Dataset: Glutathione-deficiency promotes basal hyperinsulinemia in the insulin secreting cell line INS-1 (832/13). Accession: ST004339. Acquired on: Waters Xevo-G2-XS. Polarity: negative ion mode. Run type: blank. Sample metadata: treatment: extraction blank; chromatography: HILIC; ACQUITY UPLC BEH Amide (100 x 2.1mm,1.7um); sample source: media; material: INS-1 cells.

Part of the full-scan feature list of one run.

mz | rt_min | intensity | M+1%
403.268 | 0.49 | 5.4e4 | -
305.032 | 0.50 | 3.0e5 | -
264.067 | 0.50 | 1.4e5 | -
303.200 | 0.50 | 1.3e5 | 15
233.153 | 0.50 | 9.1e4 | -
165.040 | 0.50 | 8.2e4 | -
306.031 | 0.50 | 5.4e4 | -
655.423 | 0.50 | 9.4e5 | 34
321.061 | 0.50 | 6.2e5 | 17
273.127 | 0.50 | 3.1e5 | 22
593.300 | 0.50 | 1.7e5 | 27
297.046 | 0.50 | 1.0e5 | -
208.097 | 0.50 | 8.9e4 | 14
375.050 | 0.50 | 6.1e4 | -
677.404 | 0.50 | 5.8e4 | 41
388.157 | 0.51 | 5.2e6 | 25
329.046 | 0.51 | 3.7e6 | 15
343.171 | 0.51 | 1.8e6 | 19
653.406 | 0.51 | 1.6e5 | 34
211.132 | 0.51 | 1.5e5 | -
309.039 | 0.51 | 1.3e5 | 14
329.376 | 0.51 | 7.6e4 | -
275.168 | 0.51 | 7.5e4 | 14
373.046 | 0.51 | 5.2e4 | -
223.029 | 0.52 | 2.1e6 | -
221.156 | 0.52 | 5.9e5 | -
224.027 | 0.52 | 3.8e5 | -
372.161 | 0.52 | 7.0e4 | -
374.246 | 0.52 | 4.9e6 | 29
247.045 | 0.52 | 3.8e6 | -
248.044 | 0.52 | 5.9e5 | -
239.059 | 0.52 | 4.5e5 | 19
149.009 | 0.52 | 3.9e5 | -
82.953 | 0.52 | 1.6e5 | -
637.323 | 0.52 | 1.5e5 | 30
194.080 | 0.52 | 1.3e5 | -
420.250 | 0.52 | 1.3e5 | 20
158.060 | 0.52 | 1.1e5 | 9
84.949 | 0.52 | 5.4e4 | -
227.038 | 0.54 | 9.6e4 | -
359.165 | 0.54 | 8.0e4 | 18
349.144 | 0.54 | 6.3e4 | 22
311.297 | 0.54 | 5.3e4 | 20
284.267 | 0.54 | 3.0e6 | 7
281.247 | 0.54 | 5.0e5 | 14
417.267 | 0.54 | 1.9e5 | 23
355.194 | 0.54 | 6.9e4 | 20
365.265 | 0.54 | 6.3e4 | -
351.252 | 0.54 | 5.5e4 | -
255.235 | 0.55 | 9.0e6 | 27
283.435 | 0.55 | 6.6e5 | -
681.353 | 0.55 | 2.5e5 | 30
301.217 | 0.55 | 1.9e5 | 16
256.525 | 0.55 | 5.3e4 | -
297.243 | 0.55 | 1.0e6 | 14
227.201 | 0.55 | 2.4e5 | 13
132.995 | 0.55 | 1.6e5 | -
337.193 | 0.55 | 5.5e4 | -
389.235 | 0.56 | 3.6e5 | -
149.009 | 0.56 | 2.9e5 | -
341.179 | 0.56 | 2.0e5 | 17
300.088 | 0.56 | 6.1e4 | 15
207.138 | 0.56 | 5.9e4 | 13
435.241 | 0.56 | 5.5e4 | 26
195.140 | 0.56 | 8.5e5 | 10
239.128 | 0.56 | 6.6e5 | 11
165.040 | 0.56 | 4.5e5 | 11
725.379 | 0.57 | 1.8e5 | 30
329.046 | 0.57 | 1.8e5 | 15
467.212 | 0.57 | 5.6e4 | 29
511.354 | 0.57 | 5.5e4 | 27
327.165 | 0.57 | 1.4e5 | 16
138.019 | 0.57 | 9.6e4 | -
233.047 | 0.57 | 9.2e4 | -
299.259 | 0.58 | 7.4e5 | 15
199.006 | 0.58 | 2.1e5 | 8
415.251 | 0.58 | 6.5e4 | 24
121.027 | 0.58 | 3.5e5 | 6
769.406 | 0.59 | 1.3e5 | 33
185.154 | 0.59 | 8.2e4 | 11
171.137 | 0.60 | 1.1e6 | 7
207.011 | 0.60 | 3.7e5 | 9
813.433 | 0.60 | 8.3e4 | 38
185.026 | 0.61 | 9.5e4 | 9
197.038 | 0.61 | 7.7e4 | -
371.059 | 0.61 | 6.1e4 | 18
357.151 | 0.62 | 5.4e5 | 19
395.245 | 0.62 | 2.6e5 | 18
311.296 | 0.62 | 1.6e5 | 16
305.246 | 0.62 | 1.0e5 | 15
436.111 | 0.62 | 7.0e4 | 18
329.246 | 0.62 | 5.8e4 | 20
299.202 | 0.62 | 5.2e4 | 16
283.270 | 0.62 | 8.9e6 | -
281.250 | 0.62 | 5.2e6 | 22
283.432 | 0.62 | 1.7e6 | -
285.272 | 0.62 | 5.2e5 | -
283.652 | 0.62 | 4.8e5 | -
284.429 | 0.62 | 4.3e5 | -
589.515 | 0.62 | 4.1e5 | 32
303.232 | 0.62 | 3.2e5 | 15
284.577 | 0.62 | 2.4e5 | 23
587.499 | 0.62 | 1.5e5 | 33
285.441 | 0.62 | 1.2e5 | -
368.241 | 0.62 | 7.7e4 | 16
286.550 | 0.62 | 5.6e4 | -
282.557 | 0.62 | 5.3e4 | -
286.439 | 0.62 | 5.1e4 | -
327.232 | 0.62 | 5.0e4 | 19
279.235 | 0.63 | 4.1e6 | 19
585.486 | 0.63 | 1.4e5 | 35
279.540 | 0.63 | 9.4e4 | 15
351.252 | 0.63 | 8.3e4 | 20
269.249 | 0.63 | 3.6e5 | 13
267.231 | 0.63 | 5.3e4 | 17
267.234 | 0.64 | 5.3e4 | 17
255.238 | 0.64 | 6.3e6 | -
561.485 | 0.65 | 3.2e5 | 30
557.455 | 0.65 | 8.0e4 | 32
137.023 | 0.65 | 5.5e4 | 7
277.216 | 0.66 | 6.4e5 | 14
256.240 | 0.66 | 3.9e6 | 14
256.391 | 0.66 | 7.5e5 | -
253.217 | 0.66 | 5.0e5 | 12
255.601 | 0.66 | 4.9e5 | -
257.382 | 0.66 | 1.3e5 | -
340.207 | 0.66 | 6.1e4 | -
533.456 | 0.67 | 7.7e5 | 24
323.222 | 0.67 | 1.3e5 | 14
337.234 | 0.67 | 6.1e4 | 18
241.216 | 0.67 | 6.6e5 | -
187.096 | 0.67 | 5.2e4 | 8
171.100 | 0.68 | 5.0e4 | 10
228.205 | 0.68 | 7.7e5 | -
227.353 | 0.68 | 2.5e5 | -
505.421 | 0.68 | 1.6e5 | 27
229.206 | 0.68 | 5.9e4 | -
225.184 | 0.69 | 1.9e5 | 12
195.023 | 0.69 | 8.2e4 | 12
165.066 | 0.69 | 8.2e4 | 9
357.151 | 0.69 | 8.1e5 | 19
213.184 | 0.69 | 2.5e5 | 11
199.171 | 0.70 | 1.9e6 | 10
297.243 | 0.70 | 1.5e6 | 14
349.144 | 0.70 | 5.6e4 | 24
277.182 | 0.71 | 2.9e5 | -
185.154 | 0.71 | 1.9e5 | 11
321.211 | 0.71 | 1.0e5 | 18
278.182 | 0.71 | 6.1e4 | -
373.144 | 0.71 | 5.4e4 | 29
171.137 | 0.71 | 8.7e5 | 8
269.212 | 0.71 | 3.7e5 | 15
143.382 | 0.71 | 1.5e5 | -
313.236 | 0.71 | 6.0e4 | -
378.165 | 0.71 | 5.5e4 | -
363.158 | 0.71 | 5.0e4 | 29
299.259 | 0.72 | 7.0e5 | 14
243.115 | 0.72 | 1.1e5 | -
379.154 | 0.72 | 1.1e5 | 25
197.038 | 0.72 | 7.9e4 | 14
391.224 | 0.72 | 5.1e4 | -
157.122 | 0.72 | 1.2e6 | 7
609.342 | 0.72 | 4.6e5 | 32
209.129 | 0.72 | 2.8e5 | -
305.188 | 0.72 | 1.1e5 | -
207.138 | 0.72 | 8.3e4 | 12
205.122 | 0.72 | 8.1e4 | -
293.176 | 0.73 | 8.6e6 | 19
236.104 | 0.73 | 5.7e6 | 13
221.156 | 0.73 | 4.3e6 | -
353.050 | 0.73 | 2.7e6 | 14
220.146 | 0.73 | 1.1e6 | -
271.229 | 0.73 | 2.3e5 | 15
293.488 | 0.73 | 2.1e5 | -
192.114 | 0.73 | 2.1e5 | 13
195.112 | 0.73 | 1.5e5 | -
177.091 | 0.73 | 1.1e5 | 12
497.166 | 0.73 | 1.0e5 | 27
475.317 | 0.73 | 8.0e4 | 29
235.133 | 0.73 | 7.6e4 | -
482.293 | 0.73 | 6.8e4 | -
263.139 | 0.73 | 6.7e4 | -
400.227 | 0.73 | 6.6e4 | -
519.149 | 0.73 | 5.3e4 | -
143.107 | 0.73 | 8.4e6 | 9
221.153 | 0.73 | 2.3e6 | 22
248.079 | 0.73 | 4.8e5 | 25
434.209 | 0.73 | 3.6e5 | 28
241.073 | 0.73 | 1.6e5 | -
459.269 | 0.73 | 6.8e4 | 38
375.030 | 0.73 | 6.3e4 | 20
148.040 | 0.73 | 5.8e4 | -
315.254 | 0.74 | 1.9e5 | 12
309.205 | 0.74 | 1.5e5 | -
180.066 | 0.74 | 1.3e5 | -
94.980 | 0.76 | 1.9e5 | -
172.958 | 0.76 | 1.2e5 | -
76.969 | 0.76 | 7.4e4 | -
154.946 | 0.77 | 1.4e5 | -
119.016 | 0.77 | 5.0e4 | 8
